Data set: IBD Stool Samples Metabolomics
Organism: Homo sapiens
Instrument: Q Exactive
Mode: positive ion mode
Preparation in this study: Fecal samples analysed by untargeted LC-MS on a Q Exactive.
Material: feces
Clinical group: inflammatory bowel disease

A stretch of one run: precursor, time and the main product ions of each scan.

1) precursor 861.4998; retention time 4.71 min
80.9481	41
91.8889	17
128.9825	9
319.0488	8
413.2672	99
414.2708	24
435.2489	83
436.2519	17
471.2270	49
471.3085	100
472.2287	13
472.3124	30
535.8647	8
617.1079	8

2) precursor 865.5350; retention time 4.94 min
80.9481	100
82.9451	12
437.2645	13
438.2676	2
473.2412	26
473.3229	3
474.2448	5
475.2387	4

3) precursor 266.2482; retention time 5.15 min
68.8847	2
69.0702	2
84.0589	2
90.9767	7
95.0491	3
98.9843	2
123.1627	2
138.0944	2
183.0921	3
203.1261	2
263.9256	2
266.2481	100

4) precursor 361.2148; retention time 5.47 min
90.9768	100
91.8884	4
99.0447	3
155.1075	2
156.1516	2
158.9643	46
218.8587	2
226.9520	15
282.2604	2
346.3994	3

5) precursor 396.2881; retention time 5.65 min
91.8887	9
96.9600	7
97.9316	6
107.0854	7
111.0811	6
119.0860	11
152.0249	6
396.2884	100

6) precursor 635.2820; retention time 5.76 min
89.0599	5
106.0339	3
131.1339	3
180.8284	4
210.0508	5
211.0584	9
212.0664	12
224.0661	85
225.0694	8
335.1346	100
336.1382	16
347.1347	24
348.1386	6
438.7879	4

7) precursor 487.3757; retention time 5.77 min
64.9462	5
80.9482	10
81.0490	6
81.0700	6
111.0595	6
201.1138	6
259.7745	6
377.6696	6
421.2708	29
422.0033	7
487.3760	100

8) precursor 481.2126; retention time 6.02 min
69.0701	3
81.0702	7
83.0856	4
85.9911	3
89.0599	3
97.0651	4
155.0107	4
165.0912	29
184.2057	3
226.2076	3
233.0700	3
258.1901	4
345.2381	100
346.2422	21

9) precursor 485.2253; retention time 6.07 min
105.0776	2
123.8582	2
274.8653	3
317.1341	2
321.2766	2
377.1935	3
377.4156	2
410.3870	2
417.2380	100
418.2411	28
419.2465	3

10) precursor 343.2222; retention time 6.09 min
79.0638	1
87.0441	1
89.0597	3
90.9766	1
104.9770	1
133.0862	2
153.0962	1
163.0753	2
316.0024	1
335.8308	1
343.2223	100

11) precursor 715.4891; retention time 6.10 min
91.8895	9
96.0973	3
183.0314	4
272.8991	3
287.2050	3
343.2224	69
344.2255	8
417.2379	100
418.2412	25
444.9533	4
521.2101	4
540.7127	4
629.5496	4
664.2907	5

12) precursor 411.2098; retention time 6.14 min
80.9481	2
86.0966	6
91.8894	4
153.1967	2
192.1815	2
209.0789	3
216.9227	3
342.8645	2
343.2223	100
344.2258	20
345.2382	34
385.3379	2
